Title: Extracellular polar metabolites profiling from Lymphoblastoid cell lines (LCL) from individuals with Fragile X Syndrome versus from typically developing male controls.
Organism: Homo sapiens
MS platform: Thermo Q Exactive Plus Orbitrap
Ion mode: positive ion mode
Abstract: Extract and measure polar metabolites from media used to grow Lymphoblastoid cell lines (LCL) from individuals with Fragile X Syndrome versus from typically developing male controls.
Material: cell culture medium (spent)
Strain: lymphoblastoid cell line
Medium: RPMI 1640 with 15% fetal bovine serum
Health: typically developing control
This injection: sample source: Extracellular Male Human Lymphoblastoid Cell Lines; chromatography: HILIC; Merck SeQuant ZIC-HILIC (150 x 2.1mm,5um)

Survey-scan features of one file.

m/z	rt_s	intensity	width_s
267.173	517	8.2e4	13
384.114	517	7.6e4	11
164.082	517	7.6e4	7
182.092	517	7.4e4	17
197.053	517	7.0e4	10
271.077	517	6.3e4	9
75.094	517	5.3e4	6
161.128	519	3.6e5	16
438.201	519	2.8e5	11
186.087	519	2.2e5	31
209.103	519	2.0e5	11
87.044	519	1.8e5	16
139.050	519	1.5e5	102
126.066	519	9.9e4	74
182.084	519	9.6e4	26
214.006	519	9.0e4	17
179.126	519	7.8e4	16
198.088	520	3.3e5	7
228.111	520	3.0e5	10
868.367	520	2.7e5	16
156.083	520	2.6e5	23
181.108	520	2.5e5	13
203.114	520	2.5e5	13
361.059	520	2.5e5	14
264.059	520	1.7e5	10
111.069	520	1.6e5	19
257.128	520	1.6e5	24
912.729	520	1.4e5	21
124.112	520	1.1e5	49
84.064	520	9.1e4	19
71.050	520	8.0e4	92
88.112	520	7.6e4	101
114.128	520	6.4e4	11
143.118	520	5.9e4	14
93.045	522	4.3e5	30
157.061	522	2.0e5	10
339.064	522	1.9e5	14
148.052	522	1.3e5	13
361.045	522	1.3e5	10
152.082	522	1.2e5	10
138.066	522	1.2e5	21
245.006	522	1.2e5	10
309.022	522	1.2e5	13
394.996	522	1.2e5	13
381.031	522	1.1e5	13
214.099	522	1.1e5	29
244.097	522	9.5e4	27
156.042	522	8.6e4	56
383.040	522	8.1e4	13
122.096	522	6.6e4	9
140.070	522	6.3e4	16
170.088	522	6.3e4	10
353.028	523	1.6e5	11
214.012	523	1.6e5	16
366.108	523	1.2e5	26
226.037	523	9.7e4	9
101.060	523	9.0e4	26
142.142	523	5.9e4	48
317.082	525	3.5e5	13
373.015	525	3.4e5	13
868.868	525	3.3e5	13
273.108	525	1.8e5	27
216.063	525	1.7e5	13
89.108	525	1.5e5	58
201.017	525	1.3e5	13
876.878	525	1.3e5	10
375.010	525	1.3e5	11
130.057	525	1.2e5	6
299.036	525	1.0e5	7
150.076	525	9.8e4	9
85.042	525	9.0e4	9
172.097	525	8.1e4	26
185.165	525	8.0e4	86
351.033	526	4.9e5	11
170.042	526	3.9e5	11
76.040	526	3.8e5	14
122.081	526	3.6e5	59
194.084	526	3.3e5	85
204.134	526	3.1e5	13
131.034	526	2.8e5	11
85.029	526	2.7e5	11
149.057	526	2.7e5	11
140.986	526	2.6e5	30
99.056	526	2.5e5	99
186.221	526	1.6e5	81
374.012	526	1.5e5	11
91.029	526	1.5e5	258
359.049	526	1.5e5	14
141.066	526	1.3e5	26
154.097	526	9.0e4	45
212.084	526	7.3e4	20
339.129	526	6.1e4	7
318.129	526	5.8e4	20
83.022	527	2.3e5	13
139.011	527	1.9e5	14
164.092	527	1.9e5	14
112.095	527	1.7e5	86
238.045	527	1.5e5	10
215.017	527	1.3e5	13
100.051	527	1.1e5	26
